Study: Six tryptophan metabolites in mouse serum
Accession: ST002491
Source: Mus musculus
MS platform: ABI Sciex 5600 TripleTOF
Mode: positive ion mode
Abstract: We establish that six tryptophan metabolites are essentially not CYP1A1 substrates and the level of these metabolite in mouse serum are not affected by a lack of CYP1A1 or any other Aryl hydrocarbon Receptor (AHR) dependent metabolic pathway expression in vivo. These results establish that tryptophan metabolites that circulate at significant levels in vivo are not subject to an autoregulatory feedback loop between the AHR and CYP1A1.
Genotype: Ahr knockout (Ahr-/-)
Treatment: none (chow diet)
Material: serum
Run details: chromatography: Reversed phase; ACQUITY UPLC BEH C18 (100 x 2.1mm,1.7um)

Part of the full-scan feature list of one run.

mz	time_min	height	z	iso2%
413.2651	8.63	2.5e2	-	-
392.2874	8.63	1.6e2	-	-
478.2612	8.68	8.6e2	1	-
315.1331	8.68	5.3e2	-	-
124.9643	8.68	2.2e2	-	-
611.3605	8.72	1.1e3	1	-
512.2669	8.72	7.8e2	-	-
298.0678	8.72	7.5e2	-	-
479.2599	8.72	2.9e2	-	-
327.0940	8.72	2.8e2	-	-
89.9395	8.72	1.9e2	-	-
389.0873	8.76	1.2e3	-	-
542.2173	8.76	1.2e3	-	-
318.6529	8.76	1.1e3	-	-
153.0913	8.76	1.0e3	-	-
626.1516	8.76	8.6e2	-	-
143.1064	8.76	8.5e2	-	-
293.2151	8.76	8.4e2	-	-
494.3016	8.76	7.2e2	-	-
233.5430	8.76	6.9e2	-	-
299.1367	8.76	3.8e2	-	-
143.0545	8.76	3.2e2	-	-
61.0393	8.76	1.7e2	-	-
493.2971	8.81	1.3e3	-	-
211.0938	8.81	1.2e3	-	-
249.1097	8.81	9.6e2	-	-
576.2570	8.81	5.6e2	-	-
318.0753	8.81	5.2e2	-	-
332.2109	8.81	4.2e2	-	-
329.1569	8.81	3.2e2	-	-
497.2700	8.85	5.4e2	-	-
403.2296	8.85	2.9e2	-	-
270.1684	8.85	2.8e2	-	-
549.3211	8.85	2.5e2	-	-
53.0133	8.85	2.5e2	-	-
292.1222	8.89	7.3e2	-	-
827.3763	8.89	4.2e2	-	-
237.1096	8.89	3.2e2	-	-
62.8656	8.89	9.2e1	-	-
273.1704	8.94	9.6e2	-	-
655.3888	8.94	6.8e2	1	-
293.1374	8.94	5.8e2	-	-
227.1279	8.94	4.8e2	-	-
375.2347	8.94	1.4e2	-	-
108.0800	8.94	1.4e2	-	-
253.1424	8.98	8.8e2	1	-
195.0983	8.98	6.8e2	-	-
570.3376	8.98	3.3e2	-	-
460.2539	8.98	2.7e2	-	-
173.0783	8.98	2.7e2	-	-
532.3687	8.98	1.8e2	-	-
190.9333	8.98	1.5e2	-	-
140.0682	8.98	1.4e2	-	-
537.3239	9.02	7.9e2	1	-
209.1163	9.02	7.2e2	-	-
213.1485	9.02	2.2e2	-	-
299.1395	9.02	1.5e2	-	-
417.1655	9.07	2.2e2	-	-
515.3414	9.07	1.3e2	-	-
255.1575	9.11	3.2e2	-	-
361.2020	9.11	3.0e2	2	-
699.4123	9.11	2.5e2	-	-
537.2892	9.15	6.2e2	2	-
297.1676	9.15	4.4e2	-	-
419.2625	9.15	2.7e2	-	-
576.3955	9.15	1.7e2	-	-
551.2987	9.15	1.4e2	-	-
413.2652	9.15	1.4e2	-	-
149.0231	9.15	1.0e2	-	-
195.9115	9.15	1.0e2	-	-
182.9616	9.15	8.7e1	-	-
84.9589	9.15	7.2e1	-	-
184.0590	9.15	7.1e1	-	-
581.3485	9.20	8.5e2	1	-
355.2586	9.20	2.5e2	-	-
122.9636	9.20	1.8e2	-	-
100.9551	9.20	1.2e2	-	-
68.9929	9.20	1.1e2	-	-
239.1253	9.20	8.4e1	-	-
383.2131	9.24	2.6e2	-	-
392.2885	9.24	9.7e1	-	-
283.1166	9.28	5.4e2	-	-
139.1115	9.28	3.2e2	-	-
743.4400	9.28	1.6e2	-	-
157.1223	9.28	1.5e2	-	-
55.9340	9.28	8.2e1	-	-
197.1163	9.28	8.1e1	-	-
281.1364	9.37	1.1e3	-	-
387.2530	9.37	5.8e2	-	-
277.1415	9.37	4.2e2	-	-
241.1434	9.37	2.6e2	-	-
531.2938	9.41	8.2e2	-	-
975.8170	9.41	6.5e2	-	-
625.3786	9.41	6.4e2	1	-
975.9597	9.41	5.6e2	-	-
874.9755	9.41	3.5e2	-	-
777.8730	9.41	2.6e2	-	-
324.1830	9.41	2.5e2	-	-
976.4019	9.41	1.8e2	-	-
854.2188	9.45	8.7e2	-	-
853.8444	9.45	6.8e2	2	-
854.0910	9.45	6.5e2	-	-
442.3160	9.45	6.4e2	-	-
853.9698	9.45	6.2e2	-	-
759.0844	9.45	5.4e2	-	-
327.1421	9.45	5.0e2	-	-
286.6128	9.45	4.8e2	-	-
445.2555	9.45	4.7e2	-	-
325.1636	9.45	4.4e2	-	-
287.6121	9.45	3.9e2	2	-
276.6068	9.45	3.6e2	-	-
940.5803	9.45	2.8e2	-	-
918.6387	9.45	2.4e2	-	-
285.1115	9.45	2.4e2	-	-
113.9625	9.45	2.4e2	-	-
787.4636	9.45	2.0e2	-	-
595.3282	9.45	2.0e2	-	-
567.2148	9.45	1.8e2	-	-
208.9441	9.45	1.7e2	-	-
285.6130	9.45	1.5e2	-	-
143.9591	9.45	1.5e2	-	-
116.0702	9.45	1.4e2	-	-
570.2146	9.50	1.1e3	1	55
318.2290	9.50	1.0e3	-	-
496.3249	9.50	5.5e2	-	-
628.2482	9.50	5.4e2	-	-
759.1940	9.50	4.9e2	-	-
273.1695	9.50	4.8e2	-	-
450.2668	9.50	4.8e2	-	-
277.6258	9.50	4.5e2	-	-
545.7264	9.50	3.6e2	-	-
683.3740	9.50	2.9e2	-	-
119.0848	9.50	2.9e2	-	-
162.0761	9.50	2.7e2	-	-
546.2553	9.50	2.6e2	-	-
290.1478	9.50	2.0e2	-	-
552.2049	9.50	1.6e2	-	-
613.2462	9.50	1.6e2	-	-
270.1410	9.50	1.5e2	-	-
145.9296	9.50	9.2e1	-	-
307.1259	9.54	7.6e2	2	-
542.7552	9.54	7.3e2	2	-
369.1888	9.54	7.1e2	-	-
296.6174	9.54	6.5e2	-	-
507.3139	9.54	5.4e2	-	-
306.1276	9.54	5.4e2	-	-
267.0989	9.54	5.1e2	2	-
276.1040	9.54	4.9e2	-	-
298.1404	9.54	4.9e2	-	-
669.4026	9.54	4.5e2	1	-
553.7435	9.54	4.3e2	-	-
800.4019	9.54	4.0e2	-	-
308.1250	9.54	3.7e2	2	-
574.2191	9.54	2.7e2	-	-
520.2732	9.54	2.6e2	-	-
637.1947	9.54	2.4e2	-	-
654.2678	9.54	2.2e2	-	-
557.2519	9.54	2.1e2	-	-
117.9342	9.54	2.1e2	-	-
486.6373	9.54	1.7e2	-	-
287.1110	9.54	1.5e2	-	-
56.0114	9.54	1.4e2	-	-
279.1564	9.58	3.1e2	-	-
237.1487	9.58	2.8e2	-	-
795.9230	9.58	1.4e2	-	-
251.1261	9.63	9.5e2	-	-
567.1964	9.63	4.3e2	-	-
211.1332	9.63	3.1e2	-	-
541.7486	9.63	2.3e2	2	-
161.0967	9.63	2.1e2	-	-
186.9559	9.63	1.6e2	-	-
607.3080	9.67	5.6e2	-	-
518.3440	9.67	3.6e2	-	-
610.2290	9.67	2.6e2	-	-
368.2093	9.67	2.5e2	-	-
552.3440	9.67	1.9e2	-	-
309.1298	9.67	1.6e2	-	-
357.2171	9.67	1.1e2	-	-
391.2828	9.71	1.1e3	1	-
215.1277	9.71	5.7e2	-	-
405.2635	9.71	5.0e2	-	-
460.2515	9.71	2.7e2	-	-
508.3184	9.71	2.2e2	-	-
315.0869	9.76	1.2e3	-	-
317.0887	9.76	6.7e2	-	-
306.1361	9.76	5.9e2	-	-
288.0392	9.76	5.4e2	-	-
567.3194	9.76	5.2e2	-	-
827.3603	9.76	4.5e2	-	-
300.1229	9.76	2.4e2	-	-
831.3721	9.76	1.4e2	-	-
98.9610	9.76	1.3e2	-	-
263.1264	9.80	1.3e3	-	-
532.3035	9.80	9.1e2	-	-
551.3386	9.80	9.0e2	-	-
339.1756	9.80	8.8e2	-	-
223.1310	9.80	7.7e2	-	-
549.3064	9.80	7.6e2	-	-
335.1263	9.80	7.0e2	-	-
297.1681	9.80	6.0e2	-	-
413.1798	9.80	5.3e2	-	-
568.2011	9.80	4.6e2	-	-
122.0960	9.80	3.6e2	-	-
331.2105	9.80	3.5e2	-	-
553.2358	9.80	3.4e2	-	-
581.9295	9.80	2.9e2	-	-
313.1436	9.80	2.5e2	-	-
608.3151	9.80	2.4e2	-	-
55.0083	9.80	2.3e2	-	-
126.9618	9.80	2.2e2	-	-
275.0979	9.80	2.0e2	-	-
608.2218	9.84	5.3e2	-	-
552.2328	9.84	3.5e2	-	-
461.2700	9.84	2.4e2	-	-
558.2463	9.89	1.1e3	1	-
531.3044	9.89	8.3e2	-	-
609.2243	9.89	4.5e2	-	-
552.2255	9.89	4.0e2	-	-
305.1959	9.89	3.9e2	-	-
139.1114	9.89	3.4e2	-	-
611.2297	9.89	2.9e2	-	-
312.0868	9.93	1.0e3	-	-
595.3657	9.93	5.6e2	-	-
341.1951	9.93	1.6e2	-	-
71.9290	9.93	9.6e1	-	-
932.0733	9.97	5.0e2	-	-
311.1478	9.97	4.1e2	-	-
208.9433	9.97	1.4e2	-	-
265.1392	9.97	1.3e2	-	-
161.0964	9.97	1.1e2	-	-
237.1461	9.97	1.0e2	-	-
55.9340	9.97	8.1e1	-	-
371.2582	10.02	1.2e3	-	-
448.3053	10.02	1.1e3	-	-
329.1849	10.02	8.9e2	-	-
932.1707	10.02	7.8e2	-	-
353.2474	10.02	7.3e2	-	-
931.8694	10.02	6.7e2	-	-
229.1438	10.02	5.6e2	-	-
163.0759	10.02	4.2e2	-	-
847.2469	10.02	2.9e2	-	-
351.2554	10.02	2.9e2	-	-
307.1525	10.02	2.7e2	-	-
309.1710	10.02	2.5e2	-	-
617.2604	10.02	2.4e2	-	-
801.4790	10.02	1.9e2	-	-
124.0865	10.02	1.7e2	-	-
464.2839	10.06	1.1e3	-	-
639.3905	10.06	3.9e2	-	-
482.2910	10.06	3.9e2	-	-
332.0925	10.06	1.2e2	-	-
590.4118	10.06	1.2e2	-	-
108.0812	10.06	8.4e1	-	-
640.3994	10.10	2.9e2	-	-
84.9941	10.10	1.2e2	-	-
387.2521	10.15	2.9e2	-	-
434.2473	10.15	2.7e2	-	-
195.0999	10.15	1.5e2	-	-
405.2619	10.19	4.7e2	-	-
516.2961	10.23	4.2e2	-	-
209.1176	10.23	2.2e2	-	-
946.7741	10.28	7.1e2	-	-
445.2548	10.28	7.0e2	-	-
513.3168	10.28	4.2e2	-	-
934.5676	10.28	4.0e2	-	-
353.2024	10.28	3.6e2	-	-
249.1851	10.28	1.6e2	-	-
932.2689	10.32	5.2e2	-	-
366.1402	10.32	3.9e2	-	-
990.4781	10.32	2.8e2	-	-
375.2184	10.32	2.7e2	-	-
141.9586	10.32	2.2e2	-	-
323.1461	10.32	1.9e2	-	-
934.1734	10.36	4.3e2	-	-
255.1607	10.36	3.1e2	-	-
223.1316	10.36	3.0e2	-	-
413.2678	10.36	2.5e2	-	-
235.1320	10.36	2.0e2	-	-
727.4502	10.36	2.0e2	-	-
281.1738	10.36	1.2e2	-	-
273.1699	10.40	6.1e2	-	-
98.9606	10.40	1.2e2	-	-
226.1799	10.45	8.5e2	-	-
988.1488	10.53	1.1e3	3	-
972.6992	10.58	1.3e3	3	-
970.0323	10.58	1.1e3	-	-
969.9194	10.58	1.0e3	-	-
873.8299	10.58	8.3e2	-	-
873.2317	10.58	7.4e2	2	-
976.5805	10.58	7.2e2	1	-
975.1394	10.58	6.2e2	3	-
975.0272	10.58	5.8e2	3	-
976.1363	10.58	5.8e2	3	-
875.7269	10.58	4.6e2	-	-
875.5303	10.58	4.0e2	-	-
978.8005	10.58	3.4e2	1	-
977.6947	10.58	3.3e2	-	-
980.3547	10.58	2.9e2	-	-
980.2460	10.58	2.9e2	-	-
960.8055	10.58	2.9e2	-	-
994.4730	10.58	2.9e2	-	-
979.1369	10.58	2.7e2	-	-
982.5741	10.58	2.6e2	-	-
875.4283	10.58	2.4e2	-	-
984.4751	10.58	1.8e2	-	-
319.1607	10.62	1.2e3	-	-
253.1406	10.62	7.1e2	-	-
993.4742	10.62	2.7e2	-	-
987.7034	10.62	1.6e2	-	-
982.8081	10.62	1.6e2	-	-
986.5873	10.66	1.1e3	-	-
986.4787	10.66	1.0e3	-	-
405.2636	10.66	1.0e3	-	-
974.3594	10.66	7.6e2	3	-
973.5847	10.66	7.2e2	-	-
387.2008	10.66	6.4e2	-	-
976.9097	10.66	5.4e2	1	-
977.2463	10.66	4.7e2	-	-
981.1331	10.66	4.3e2	-	-
989.3725	10.66	4.1e2	-	-
980.9078	10.66	3.7e2	-	-
985.5766	10.66	2.4e2	-	-
983.9074	10.66	2.0e2	-	-
985.6883	10.66	1.8e2	-	-
971.3613	10.71	1.3e3	-	-
974.4669	10.71	1.0e3	3	-
973.4711	10.71	8.5e2	-	-
971.4729	10.71	8.4e2	-	-
871.5262	10.71	8.4e2	-	-
974.2440	10.71	6.4e2	3	-
975.8048	10.71	4.1e2	-	-
971.6930	10.71	2.9e2	-	-
302.1774	10.84	1.2e3	-	-
489.3216	10.84	9.8e2	-	-
349.0898	10.84	8.9e2	-	-
326.1016	10.84	4.9e2	-	-
353.1928	10.84	2.6e2	-	-
130.9650	10.88	1.2e3	-	-
96.9606	10.88	4.3e2	-	-
60.0434	10.88	3.4e2	-	-
237.1494	10.92	6.9e2	-	-
697.4330	10.92	5.8e2	-	-
457.3282	10.92	1.5e2	-	-
319.1568	10.97	1.1e3	-	-
522.2836	10.97	5.3e2	-	-
61.0392	10.97	1.5e2	-	-
383.2051	11.01	6.7e2	-	-
112.9550	11.01	5.0e2	-	-
549.3038	11.01	2.6e2	-	-
56.0113	11.01	1.4e2	-	-
253.1414	11.05	1.1e3	-	-
341.1936	11.05	9.4e2	-	-
267.0985	11.05	3.1e2	-	-
236.1647	11.05	2.1e2	-	-
554.2458	11.10	1.0e3	1	-
450.2676	11.10	6.5e2	-	-
572.2195	11.10	6.3e2	-	-
367.2113	11.10	2.4e2	-	-
411.8391	11.14	1.1e3	-	-
229.1427	11.14	8.5e2	-	-
345.2794	11.14	8.2e2	-	-
319.2420	11.14	6.6e2	-	-
395.1684	11.14	6.3e2	-	-
357.1912	11.14	6.2e2	-	-
420.2580	11.14	5.4e2	-	-
408.2830	11.14	5.1e2	-	-
266.1726	11.14	3.2e2	-	-
355.1755	11.18	1.1e3	-	-
544.2640	11.18	7.5e2	-	-
392.2278	11.18	7.4e2	-	-
274.1393	11.18	6.7e2	-	-
325.1623	11.18	6.4e2	-	-
471.3116	11.18	5.7e2	-	-
376.2048	11.18	5.3e2	-	-
421.2641	11.18	4.9e2	-	-
295.1516	11.18	4.7e2	-	-
413.2688	11.18	4.5e2	-	-
354.2499	11.18	3.8e2	-	-
393.2227	11.18	3.7e2	-	-
281.1741	11.18	3.3e2	-	-
305.1741	11.18	2.8e2	-	-
523.2908	11.18	2.5e2	-	-
351.2151	11.18	2.4e2	-	-
385.1774	11.18	2.1e2	-	-
55.0075	11.18	1.7e2	-	-
124.0857	11.18	1.6e2	-	-
277.1420	11.22	1.0e3	-	-
229.1436	11.22	6.0e2	-	-
275.1262	11.22	5.9e2	-	-
540.2743	11.22	5.0e2	-	-
335.1277	11.22	3.9e2	-	-
149.0242	11.22	3.6e2	-	-
607.3663	11.22	2.7e2	-	-
430.2946	11.27	1.2e3	-	-
488.2972	11.27	9.8e2	-	-
549.2367	11.35	9.1e2	-	-
448.2625	11.35	8.5e2	-	-
118.0859	11.35	3.4e2	-	-
185.1152	11.35	3.2e2	-	-
249.1848	11.35	2.3e2	-	-
